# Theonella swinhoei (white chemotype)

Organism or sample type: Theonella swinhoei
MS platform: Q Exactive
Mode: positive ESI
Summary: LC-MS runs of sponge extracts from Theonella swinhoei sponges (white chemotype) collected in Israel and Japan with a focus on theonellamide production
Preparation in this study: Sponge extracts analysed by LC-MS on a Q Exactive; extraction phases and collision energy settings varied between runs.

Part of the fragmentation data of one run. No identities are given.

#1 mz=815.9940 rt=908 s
(183.1381, 42)
(223.1687, 45)
(709.4457, 34)
(784.9963, 57)
(785.5012, 57)
(786.0019, 31)
(794.0008, 867)
(794.5028, 999)
(795.0037, 620)
(795.5031, 294)
(796.0054, 83)
(796.5038, 32)
(815.9967, 264)

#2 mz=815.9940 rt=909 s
(123.0803, 54)
(125.0961, 30)
(135.1165, 29)
(147.1162, 27)
(149.1329, 42)
(154.1889, 26)
(183.1377, 237)
(219.1752, 43)
(222.9373, 32)
(223.1688, 254)
(224.1709, 37)
(263.2003, 99)
(267.2319, 67)
(588.2322, 43)
(795.0043, 999)
(795.5033, 955)
(796.0123, 361)
(796.5063, 163)

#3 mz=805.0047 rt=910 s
(123.0803, 115)
(149.1323, 71)
(155.1060, 142)
(155.1174, 250)
(183.1377, 526)
(184.1404, 62)
(223.1690, 589)
(224.1724, 71)
(263.1996, 185)
(267.2311, 149)
(382.1427, 118)
(398.2188, 375)
(411.7375, 58)
(427.7500, 70)
(436.7563, 108)
(450.2040, 70)
(516.2279, 73)
(533.2538, 999)
(534.2560, 386)
(560.2781, 117)
(594.3182, 166)
(638.3104, 195)
(646.3857, 66)
(691.3835, 73)
(786.9878, 58)
(787.4948, 122)
(788.4828, 155)
(796.0085, 67)

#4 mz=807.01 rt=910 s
(183.1379, 54)
(223.1688, 57)
(398.2206, 33)
(533.2532, 94)
(534.2556, 45)
(805.5026, 999)

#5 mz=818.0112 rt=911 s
(121.1008, 85)
(123.0802, 135)
(135.1166, 84)
(145.1012, 74)
(147.1164, 104)
(149.1322, 108)
(155.1064, 137)
(175.1481, 78)
(183.1376, 808)
(223.1688, 999)
(224.1716, 215)
(263.1997, 331)
(267.2311, 222)
(289.2159, 73)
(411.7418, 72)
(436.7530, 72)
(450.2069, 76)
(469.9491, 70)
(478.1963, 83)
(560.2836, 73)
(594.3164, 240)
(595.3222, 92)
(638.3101, 127)
(639.3126, 90)
(690.3782, 74)
(759.8484, 70)
(795.4977, 122)
(796.4933, 101)

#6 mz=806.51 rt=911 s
(123.0804, 9)
(147.1169, 9)
(155.1060, 13)
(155.1179, 30)
(183.1377, 59)
(223.1686, 68)
(224.1721, 10)
(263.2003, 28)
(267.2310, 10)
(370.2213, 10)
(398.2195, 56)
(516.2289, 26)
(533.2532, 147)
(534.2543, 62)
(594.3136, 13)
(638.3103, 24)
(654.3808, 14)
(664.3945, 11)
(690.3742, 11)
(762.4735, 10)
(778.4899, 11)
(788.4808, 13)
(795.9966, 16)
(796.5006, 25)
(797.0013, 33)
(797.4991, 12)
(805.0090, 28)
(806.5051, 999)

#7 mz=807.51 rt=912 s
(155.1181, 28)
(183.1379, 53)
(223.1691, 72)
(263.2001, 25)
(398.2169, 51)
(533.2530, 154)
(534.2569, 58)
(787.9927, 26)
(805.5029, 999)
(806.0088, 29)
(807.5057, 683)

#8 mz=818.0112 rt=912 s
(121.1010, 72)
(123.0803, 187)
(125.0958, 74)
(139.1114, 81)
(147.1167, 79)
(149.1317, 118)
(155.1062, 188)
(163.1108, 57)
(165.1270, 131)
(183.1378, 758)
(184.1407, 69)
(191.1431, 133)
(223.1688, 999)
(224.1721, 153)
(263.1998, 327)
(267.2314, 243)
(291.1583, 57)
(382.1421, 71)
(402.7306, 57)
(412.2394, 58)
(427.7503, 76)
(560.2777, 60)
(594.3253, 224)
(638.3079, 252)
(690.3793, 66)
(794.4963, 170)
(795.0075, 170)
(795.5065, 150)

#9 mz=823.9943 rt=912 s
(123.0803, 241)
(129.0904, 139)
(139.1111, 148)
(149.1317, 196)
(183.1371, 718)
(183.1824, 132)
(223.1686, 999)
(239.1648, 132)
(263.2003, 343)
(267.2320, 223)
(332.3497, 159)

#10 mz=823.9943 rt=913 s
(121.1012, 157)
(123.0801, 172)
(129.0908, 141)
(131.1665, 128)
(147.1166, 250)
(149.1313, 117)
(163.1113, 145)
(171.0328, 142)
(183.1377, 972)
(191.1422, 177)
(223.1690, 999)
(249.9192, 156)
(263.2003, 232)
(267.2306, 293)
(507.6842, 189)
(726.1696, 208)
(824.0050, 227)

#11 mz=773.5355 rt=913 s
(107.0854, 48)
(121.1011, 44)
(123.0803, 88)
(129.0906, 48)
(140.1066, 999)
(141.1097, 47)
(145.1006, 44)
(155.1063, 67)
(161.1323, 62)
(163.1483, 46)
(165.1270, 42)
(171.1176, 44)
(173.1321, 48)
(175.1468, 41)
(183.1375, 385)
(191.1428, 72)
(205.1578, 65)
(223.1689, 449)
(251.1253, 46)
(263.1996, 234)
(267.2318, 280)
(307.2249, 56)
(355.2610, 49)
(384.2680, 56)
(392.7734, 60)
(682.6313, 59)
(767.0051, 317)
(767.5170, 66)

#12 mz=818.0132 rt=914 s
(123.0804, 160)
(133.1010, 65)
(135.1166, 66)
(139.1116, 70)
(147.1162, 83)
(149.1323, 60)
(155.1062, 98)
(165.1269, 79)
(173.1322, 76)
(177.1627, 68)
(183.1377, 693)
(184.1416, 84)
(191.1423, 85)
(223.1686, 999)
(224.1728, 194)
(263.1996, 335)
(267.2312, 310)
(307.2255, 75)
(382.1419, 78)
(411.7376, 59)
(427.7528, 69)
(450.2043, 87)
(534.2592, 68)
(560.2750, 60)
(594.3248, 277)
(638.3042, 291)
(690.3782, 70)
(816.4883, 76)

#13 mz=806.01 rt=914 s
(114.9685, 85)
(149.1321, 104)
(155.1060, 133)
(155.1172, 137)
(165.2129, 94)
(183.1371, 320)
(205.1577, 156)
(213.1629, 114)
(223.1688, 999)
(263.2004, 183)
(285.3269, 130)
(312.1228, 141)
(394.0521, 137)
(398.2196, 173)
(430.1347, 146)
(533.2515, 995)
(534.2534, 204)
(638.3051, 196)
(785.4980, 176)

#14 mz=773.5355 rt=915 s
(109.1009, 54)
(121.1007, 59)
(123.0802, 84)
(125.0960, 70)
(133.1007, 56)
(135.1165, 59)
(140.1067, 999)
(141.1102, 99)
(145.1010, 82)
(155.1060, 116)
(161.1323, 67)
(182.0740, 65)
(183.1378, 473)
(201.1632, 53)
(205.1595, 53)
(223.1688, 663)
(224.1723, 101)
(251.2032, 63)
(263.2000, 344)
(267.2313, 260)
(277.2159, 66)
(307.2241, 75)
(373.2769, 65)
(392.7694, 108)
(464.9796, 71)
(680.9384, 77)
(767.0078, 232)
(767.5128, 254)

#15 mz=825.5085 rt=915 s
(115.0757, 53)
(183.1380, 404)
(223.1701, 260)
(263.2004, 178)
(273.1149, 90)
(278.8406, 90)
(327.8012, 101)
(348.0943, 105)
(426.8799, 107)
(589.7396, 121)
(804.9932, 219)
(805.4982, 999)
(805.9970, 175)

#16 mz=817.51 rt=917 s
(123.0803, 155)
(135.1164, 118)
(147.1164, 153)
(149.1321, 145)
(155.1063, 186)
(161.1321, 119)
(183.1377, 915)
(184.1410, 118)
(223.1690, 999)
(224.1726, 157)
(263.1992, 355)
(267.2316, 295)
(373.2744, 122)
(382.1417, 132)
(406.2163, 126)
(411.7397, 158)
(427.7535, 158)
(436.7588, 156)
(560.2817, 161)
(594.3191, 271)
(638.3102, 311)
(639.3146, 122)
(646.3903, 202)
(690.3812, 159)
(784.4907, 126)
(809.0056, 123)
(809.5094, 201)
(810.5131, 121)

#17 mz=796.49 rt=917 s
(143.8951, 9)
(183.1378, 21)
(223.1691, 18)
(282.9083, 13)
(291.0907, 17)
(362.6782, 16)
(388.1697, 15)
(409.1723, 143)
(410.1724, 34)
(513.3351, 26)
(777.4454, 22)
(796.4880, 999)

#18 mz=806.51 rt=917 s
(136.1533, 68)
(155.1062, 118)
(183.1378, 352)
(191.1721, 69)
(223.1694, 188)
(230.0946, 91)
(240.9186, 76)
(248.1894, 86)
(250.7856, 88)
(263.2007, 94)
(275.7245, 82)
(527.3994, 104)
(694.1240, 104)
(806.4996, 999)

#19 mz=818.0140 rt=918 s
(121.1008, 118)
(123.0805, 178)
(135.1165, 109)
(147.1165, 143)
(149.1323, 132)
(155.1066, 172)
(183.1376, 815)
(191.1432, 140)
(223.1688, 999)
(224.1720, 167)
(263.1998, 308)
(267.2314, 215)
(406.2156, 120)
(411.7403, 116)
(427.7535, 136)
(436.7599, 153)
(450.2021, 127)
(547.2679, 236)
(594.3203, 264)
(595.3159, 111)
(638.3096, 283)
(639.3120, 132)
(646.3909, 121)
(690.3733, 135)
(809.0154, 153)
(809.5040, 186)
(810.5059, 104)
(818.0105, 117)

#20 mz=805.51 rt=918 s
(123.0802, 80)
(154.8248, 42)
(177.1625, 56)
(183.1376, 329)
(198.0155, 60)
(223.1689, 342)
(230.0953, 54)
(236.1417, 65)
(263.1994, 145)
(267.2328, 61)
(426.7487, 78)
(536.1679, 71)
(805.5059, 999)

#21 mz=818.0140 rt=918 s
(123.0801, 178)
(125.0960, 103)
(129.0907, 110)
(147.1163, 189)
(149.1322, 112)
(155.1063, 189)
(155.1176, 103)
(183.1376, 719)
(184.1407, 112)
(191.1432, 110)
(223.1688, 999)
(224.1720, 145)
(263.2002, 378)
(267.2305, 258)
(398.2184, 279)
(406.2153, 165)
(428.2540, 134)
(450.2040, 166)
(547.2691, 484)
(548.2740, 144)
(594.3204, 202)
(638.3037, 241)
(639.3121, 121)
(690.3756, 159)
(809.0084, 144)
(809.5112, 159)
(810.0078, 104)
(818.0118, 120)

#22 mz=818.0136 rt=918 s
(121.1009, 79)
(123.0802, 135)
(147.1164, 108)
(149.1316, 102)
(155.1061, 108)
(155.1175, 240)
(173.1319, 114)
(183.1375, 644)
(191.1429, 90)
(223.1689, 999)
(224.1720, 130)
(245.1895, 87)
(263.1998, 216)
(267.2310, 240)
(270.1217, 84)
(382.1418, 77)
(398.2160, 378)
(428.2501, 77)
(428.7501, 78)
(437.7601, 85)
(547.2693, 945)
(548.2735, 372)
(594.3203, 89)
(595.3217, 85)
(638.3091, 127)
(802.4956, 82)
(809.5041, 119)
(810.0095, 182)

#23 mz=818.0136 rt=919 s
(121.1011, 95)
(123.0802, 181)
(133.1010, 95)
(135.1164, 152)
(147.1165, 74)
(149.1323, 91)
(155.1059, 198)
(155.1177, 158)
(183.1377, 853)
(184.1409, 89)
(191.1424, 151)
(223.1686, 999)
(224.1720, 173)
(263.2001, 353)
(267.2310, 172)
(398.2163, 361)
(406.2162, 140)
(450.2017, 83)
(547.2682, 601)
(548.2734, 193)
(560.2783, 73)
(594.3156, 201)
(595.3195, 73)
(638.3103, 173)
(646.3871, 83)
(802.4969, 79)
(809.5052, 140)
(810.0157, 72)

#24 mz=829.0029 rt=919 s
(789.4858, 23)
(797.9982, 34)
(798.5096, 23)
(799.0140, 28)
(805.4982, 227)
(805.9970, 255)
(806.5024, 135)
(807.0087, 998)
(807.5101, 999)
(808.0126, 477)
(808.5098, 200)
(809.0126, 66)
(809.5137, 31)
(827.4880, 67)
(829.0026, 209)

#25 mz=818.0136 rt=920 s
(121.1009, 111)
(123.0804, 214)
(125.0958, 130)
(147.1165, 149)
(149.1323, 128)
(155.1062, 198)
(159.1163, 130)
(161.1322, 136)
(183.1376, 857)
(184.1411, 121)
(191.1425, 145)
(223.1688, 999)
(224.1727, 161)
(245.1892, 117)
(263.2002, 370)
(267.2316, 274)
(373.2743, 104)
(398.2173, 112)
(427.7535, 133)
(436.7577, 185)
(450.2047, 184)
(547.2699, 312)
(560.2816, 105)
(594.3195, 227)
(638.3088, 341)
(639.3122, 133)
(690.3776, 110)
(818.0126, 160)

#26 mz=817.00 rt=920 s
(121.1010, 128)
(123.0803, 261)
(147.1166, 183)
(149.1321, 156)
(155.1067, 232)
(161.1320, 127)
(165.1270, 130)
(183.1377, 879)
(191.1427, 156)
(223.1688, 999)
(245.1899, 141)
(259.1323, 147)
(263.2005, 476)
(267.2312, 355)
(382.1410, 123)
(411.7397, 140)
(427.7526, 152)
(436.7571, 145)
(437.2581, 143)
(450.2047, 231)
(550.2912, 120)
(560.2791, 149)
(594.3229, 296)
(638.3135, 287)
(639.3104, 131)
(646.3894, 143)
(690.3792, 127)
(809.0023, 128)

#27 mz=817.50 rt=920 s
(121.1008, 146)
(123.0806, 227)
(129.0905, 150)
(135.1166, 148)
(147.1167, 209)
(149.1321, 139)
(155.1064, 188)
(183.1377, 978)
(191.1425, 151)
(223.1689, 999)
(224.1724, 196)
(245.1890, 133)
(259.1324, 133)
(263.1999, 531)
(267.2321, 346)
(382.1421, 159)
(411.7394, 137)
(427.7531, 175)
(428.2525, 208)
(450.2037, 186)
(547.2718, 203)
(560.2727, 143)
(594.3240, 312)
(638.3100, 377)
(646.3849, 147)
(664.3994, 139)
(690.3759, 138)
(809.5113, 132)

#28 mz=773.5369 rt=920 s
(109.1015, 47)
(123.0806, 128)
(140.1067, 999)
(141.1099, 73)
(155.1057, 98)
(161.1326, 117)
(163.1113, 86)
(167.0692, 65)
(183.1376, 573)
(184.0902, 82)
(187.1489, 72)
(191.1433, 73)
(219.1743, 77)
(223.1689, 675)
(237.7819, 64)
(263.2000, 411)
(267.2310, 108)
(331.1294, 142)
(347.2511, 74)
(351.2857, 88)
(381.0228, 70)
(387.1923, 159)
(391.2813, 100)
(392.7705, 114)
(453.6523, 97)
(673.4605, 99)
(767.0087, 162)

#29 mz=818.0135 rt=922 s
(121.1010, 81)
(123.0800, 189)
(129.0911, 70)
(135.1163, 71)
(147.1163, 72)
(149.1317, 115)
(155.1062, 176)
(159.1162, 68)
(165.1272, 79)
(183.1377, 666)
(184.1415, 69)
(191.1423, 149)
(223.1689, 999)
(224.1721, 147)
(263.2006, 391)
(267.2304, 267)
(382.1421, 76)
(398.2181, 243)
(427.7480, 79)
(436.7560, 83)
(450.2058, 79)
(547.2676, 571)
(594.3225, 302)
(638.3109, 281)
(646.3933, 71)
(690.3839, 74)
(691.3806, 79)
(802.4847, 69)

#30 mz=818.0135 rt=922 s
(123.0801, 92)
(125.0961, 47)
(155.1058, 59)
(155.1172, 340)
(161.1323, 52)
(163.1488, 51)
(165.1272, 60)
(183.1378, 322)
(187.1470, 48)
(191.1424, 56)
(223.1689, 421)
(224.1728, 60)
(263.2000, 214)
(270.1229, 47)
(319.1104, 57)
(336.1351, 47)
(370.2268, 75)
(371.2267, 58)
(380.2057, 57)
(398.2165, 516)
(530.2465, 69)
(547.2679, 999)
(548.2681, 380)
(549.2646, 66)
(608.3857, 82)
(640.3263, 65)
(802.4926, 68)
(803.4932, 78)

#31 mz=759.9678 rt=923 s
(139.1112, 36)
(140.1065, 57)
(179.0701, 40)
(183.1372, 32)
(210.1124, 474)
(223.1686, 51)
(282.1805, 144)
(300.1916, 87)
(334.1755, 531)
(335.1564, 247)
(336.1615, 45)
(352.1861, 688)
(352.2289, 33)
(353.1882, 161)
(482.2969, 83)
(483.3615, 31)
(500.3056, 138)
(501.2965, 39)
(501.3676, 999)
(502.3712, 416)
(503.3760, 94)
(527.3835, 42)
(545.3923, 169)
(547.4002, 30)
(598.3527, 55)
(624.3638, 123)
(625.3674, 44)
(642.3854, 40)

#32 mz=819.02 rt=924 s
(123.0802, 176)
(147.1163, 89)
(149.1320, 78)
(155.1066, 144)
(155.1178, 222)
(159.1166, 71)
(161.1320, 72)
(163.1113, 81)
(183.1375, 732)
(184.1412, 88)
(191.1427, 82)
(223.1687, 999)
(224.1718, 72)
(245.1897, 79)
(263.2008, 329)
(267.2308, 300)
(398.2183, 380)
(427.7525, 75)
(436.7556, 91)
(450.2043, 78)
(547.2693, 967)
(548.2692, 336)
(594.3154, 186)
(638.3084, 282)
(639.3095, 104)
(646.3901, 209)
(802.4907, 179)
(803.4999, 78)

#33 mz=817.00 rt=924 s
(123.0803, 215)
(129.0912, 82)
(139.1110, 69)
(147.1167, 114)
(149.1318, 84)
(155.1062, 219)
(159.1165, 89)
(183.1377, 802)
(191.1428, 89)
(223.1688, 999)
(224.1725, 103)
(245.1899, 105)
(263.1996, 380)
(267.2304, 387)
(289.2147, 70)
(373.2734, 73)
(382.1406, 78)
(406.2155, 72)
(427.7516, 107)
(436.7569, 178)
(437.2599, 75)
(450.2047, 204)
(560.2768, 89)
(594.3233, 399)
(638.3127, 398)
(646.3823, 82)
(690.3815, 83)

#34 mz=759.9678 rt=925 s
(164.1067, 29)
(179.0700, 81)
(183.1383, 29)
(210.1121, 409)
(211.1158, 36)
(223.1682, 32)
(282.1805, 134)
(300.1916, 38)
(334.1750, 433)
(335.1540, 230)
(352.1857, 763)
(353.1870, 149)
(374.1694, 28)
(482.2942, 156)
(483.2986, 35)
(483.3595, 43)
(500.3081, 149)
(501.3681, 999)
(502.3709, 407)
(503.3751, 45)
(527.3864, 28)
(545.3936, 128)
(546.3962, 48)
(595.3824, 32)
(598.3516, 90)
(624.3683, 145)
(625.3722, 79)
(642.3793, 47)

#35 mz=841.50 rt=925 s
(140.9949, 49)
(145.0993, 39)
(155.8925, 50)
(183.1378, 161)
(223.1694, 112)
(263.1996, 107)
(293.9525, 63)
(420.9295, 67)
(484.8802, 75)
(693.4111, 87)
(796.9572, 112)
(841.5033, 999)

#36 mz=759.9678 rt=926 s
(140.1063, 29)
(179.0695, 81)
(210.1120, 481)
(211.1155, 72)
(256.1660, 34)
(282.1802, 79)
(300.1903, 75)
(334.1750, 485)
(335.1548, 269)
(336.1635, 66)
(352.1858, 713)
(353.1889, 157)
(374.1663, 80)
(456.2804, 79)
(482.2959, 145)
(483.2951, 32)
(483.3579, 32)
(500.3035, 122)
(501.3680, 999)
(502.3709, 406)
(503.3761, 32)
(527.3792, 28)
(545.3928, 146)
(546.3952, 67)
(595.3792, 28)
(598.3536, 85)
(624.3667, 137)
(642.3766, 89)

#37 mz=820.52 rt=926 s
(121.1013, 12)
(123.0804, 15)
(155.1057, 17)
(155.1176, 39)
(159.1157, 16)
(165.1271, 14)
(183.1376, 67)
(184.1400, 16)
(223.1689, 101)
(263.1991, 27)
(346.6516, 17)
(385.3637, 20)
(398.2179, 66)
(509.2718, 23)
(547.2692, 156)
(548.2711, 33)
(712.7167, 18)
(776.3593, 22)
(803.4862, 21)
(820.5200, 999)

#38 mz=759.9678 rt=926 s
(179.0693, 30)
(210.1119, 446)
(211.1151, 71)
(223.1677, 33)
(256.1640, 36)
(282.1803, 118)
(300.1912, 73)
(334.1749, 468)
(335.1559, 270)
(336.1611, 62)
(352.1854, 809)
(353.1895, 169)
(456.2799, 61)
(482.2956, 126)
(483.3006, 45)
(483.3595, 80)
(500.3064, 137)
(501.2968, 42)
(501.3680, 999)
(502.3704, 348)
(503.3725, 88)
(545.3940, 186)
(546.3964, 34)
(569.3702, 27)
(595.3832, 62)
(598.3530, 79)
(624.3677, 165)
(642.3796, 82)

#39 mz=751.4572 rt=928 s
(111.0283, 16)
(210.1122, 26)
(223.1690, 22)
(316.3205, 15)
(334.1771, 33)
(335.1618, 17)
(352.1868, 97)
(379.2095, 24)
(470.4661, 18)
(501.3665, 106)
(502.3745, 63)
(605.3996, 195)
(606.4068, 78)
(748.1608, 15)
(751.4587, 999)

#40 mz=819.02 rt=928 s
(121.1012, 112)
(123.0801, 174)
(147.1163, 168)
(149.1320, 117)
(155.1062, 116)
(161.1321, 138)
(165.1273, 64)
(183.1376, 622)
(223.1689, 999)
(224.1724, 144)
(263.1992, 277)
(267.2306, 200)
(382.1422, 59)
(398.2191, 66)
(406.2177, 121)
(436.7573, 149)
(437.2586, 72)
(450.2050, 116)
(547.2702, 176)
(560.2802, 121)
(594.3266, 246)
(595.3127, 62)
(638.3094, 215)
(639.3120, 69)
(646.3874, 143)
(647.3915, 61)
(690.3811, 112)
(802.4941, 58)

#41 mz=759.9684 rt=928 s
(179.0691, 41)
(183.1384, 31)
(210.1122, 434)
(211.1154, 50)
(223.1684, 38)
(256.1643, 45)
(282.1804, 125)
(300.1916, 52)
(334.1753, 511)
(335.1538, 196)
(352.1858, 856)
(353.1884, 141)
(378.2356, 40)
(456.2817, 33)
(482.2971, 128)
(483.3551, 49)
(500.3070, 183)
(501.3679, 999)
(502.3692, 377)
(503.3726, 100)
(527.3817, 55)
(545.3929, 211)
(546.3989, 55)
(595.3784, 60)
(598.3459, 103)
(599.3502, 36)
(624.3717, 60)
(642.3821, 44)

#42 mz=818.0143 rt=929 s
(121.1009, 109)
(123.0803, 128)
(125.0959, 97)
(135.1167, 124)
(139.1115, 112)
(147.1165, 128)
(149.1322, 95)
(155.1064, 179)
(183.1376, 815)
(205.1585, 96)
(223.1687, 999)
(224.1719, 163)
(263.1997, 347)
(264.2045, 104)
(267.2309, 255)
(351.2896, 98)
(382.1426, 121)
(411.7401, 126)
(427.7535, 146)
(428.2547, 123)
(436.7555, 187)
(450.2039, 197)
(547.2716, 120)
(560.2766, 115)
(594.3213, 304)
(638.3089, 291)
(646.3854, 115)
(690.3801, 150)

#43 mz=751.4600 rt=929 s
(210.1122, 19)
(223.1704, 17)
(263.1991, 10)
(334.1750, 42)
(352.1886, 33)
(375.6761, 9)
(379.2106, 17)
(500.3119, 10)
(501.3028, 11)
(501.3681, 58)
(502.3722, 15)
(523.8454, 9)
(605.3999, 192)
(606.4073, 47)
(699.5445, 10)
(751.4586, 999)

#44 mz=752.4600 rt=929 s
(109.8652, 22)
(196.0969, 41)
(210.1123, 36)
(223.1688, 56)
(334.1751, 52)
(352.1871, 60)
(379.2074, 59)
(501.3680, 135)
(502.3680, 28)
(605.3999, 403)
(606.4041, 173)
(669.3770, 32)
(752.4615, 999)

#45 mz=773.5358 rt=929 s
(107.0854, 56)
(123.0804, 76)
(125.0960, 54)
(135.1159, 63)
(139.1112, 65)
(140.1068, 999)
(145.1006, 51)
(147.1165, 62)
(149.1322, 61)
(155.1063, 63)
(159.1167, 52)
(183.1377, 408)
(191.1426, 71)
(223.1690, 387)
(227.1783, 57)
(245.1895, 84)
(263.2010, 282)
(267.2319, 298)
(373.2769, 65)
(392.7698, 75)
(393.2746, 53)
(405.2995, 58)
(550.3383, 55)
(602.4056, 52)
(766.5211, 75)
(767.0076, 338)
(767.5063, 352)
(768.0070, 65)

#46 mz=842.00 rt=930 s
(121.1007, 71)
(127.1671, 53)
(183.1374, 151)
(193.1580, 98)
(223.1684, 153)
(263.2010, 116)
(401.4858, 99)
(580.8770, 115)
(613.9498, 105)
(735.4426, 126)
(746.4751, 117)
(788.9697, 224)
(796.4546, 172)
(796.9592, 773)
(797.4684, 454)
(797.9631, 213)
(810.9760, 132)
(839.9991, 506)
(840.4955, 999)

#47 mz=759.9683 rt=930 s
(124.9183, 38)
(161.8907, 37)
(164.1068, 40)
(183.1376, 45)
(210.1122, 490)
(211.1143, 46)
(223.1684, 94)
(263.2016, 48)
(282.1804, 70)
(300.1928, 97)
(334.1738, 498)
(335.1534, 297)
(352.1857, 724)
(353.1890, 86)
(378.2339, 59)
(482.2958, 71)
(483.3578, 96)
(500.3071, 101)
(501.3030, 48)
(501.3674, 999)
(502.3700, 259)
(503.3656, 59)
(545.3952, 101)
(587.9061, 48)
(596.3782, 53)
(624.3659, 59)
(642.3700, 61)

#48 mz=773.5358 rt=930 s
(107.0856, 102)
(121.1006, 48)
(123.0802, 88)
(129.0906, 43)
(140.1067, 999)
(141.1099, 65)
(147.1165, 61)
(149.1321, 64)
(155.1067, 48)
(163.1113, 49)
(175.1479, 43)
(183.1378, 336)
(184.1409, 44)
(187.1485, 41)
(191.1427, 84)
(223.1689, 363)
(224.1726, 56)
(245.1908, 53)
(263.2007, 232)
(265.2152, 41)
(267.2313, 234)
(307.2239, 54)
(383.7626, 41)
(392.7708, 226)
(550.3300, 70)
(551.3391, 45)
(767.0031, 190)
(767.5078, 55)

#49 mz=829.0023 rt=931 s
(735.4606, 52)
(798.0042, 128)
(798.5052, 110)
(799.0048, 72)
(799.5110, 42)
(805.4962, 56)
(805.9952, 51)
(806.4929, 29)
(807.0092, 994)
(807.5106, 999)
(808.0115, 682)
(808.5129, 316)
(809.0137, 85)
(820.4991, 40)
(829.0037, 244)

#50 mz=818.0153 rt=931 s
(121.1012, 78)
(123.0802, 173)
(125.0958, 65)
(135.1165, 74)
(139.1113, 87)
(147.1166, 89)
(155.1062, 174)
(165.1271, 76)
(183.1376, 775)
(223.1687, 999)
(224.1723, 189)
(263.2001, 326)
(267.2315, 195)
(406.2143, 206)
(427.7480, 138)
(436.7570, 88)
(450.2071, 146)
(560.2761, 138)
(594.3192, 269)
(595.3207, 140)
(632.3372, 67)
(638.3103, 216)
(646.3901, 79)
(664.4030, 72)
(690.3772, 87)

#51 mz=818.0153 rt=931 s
(123.0804, 140)
(135.1168, 90)
(139.1111, 84)
(147.1163, 77)
(155.1061, 114)
(159.1166, 99)
(183.1380, 717)
(184.1413, 110)
(205.1579, 72)
(223.1686, 999)
(224.1723, 324)
(263.1994, 375)
(267.2312, 326)
(373.2752, 84)
(382.1431, 85)
(406.2133, 102)
(407.2159, 88)
(450.2061, 121)
(534.2683, 94)
(561.2821, 70)
(594.3170, 142)
(595.3267, 92)
(638.3088, 234)
(639.3094, 94)
(646.3881, 109)
(677.2053, 74)
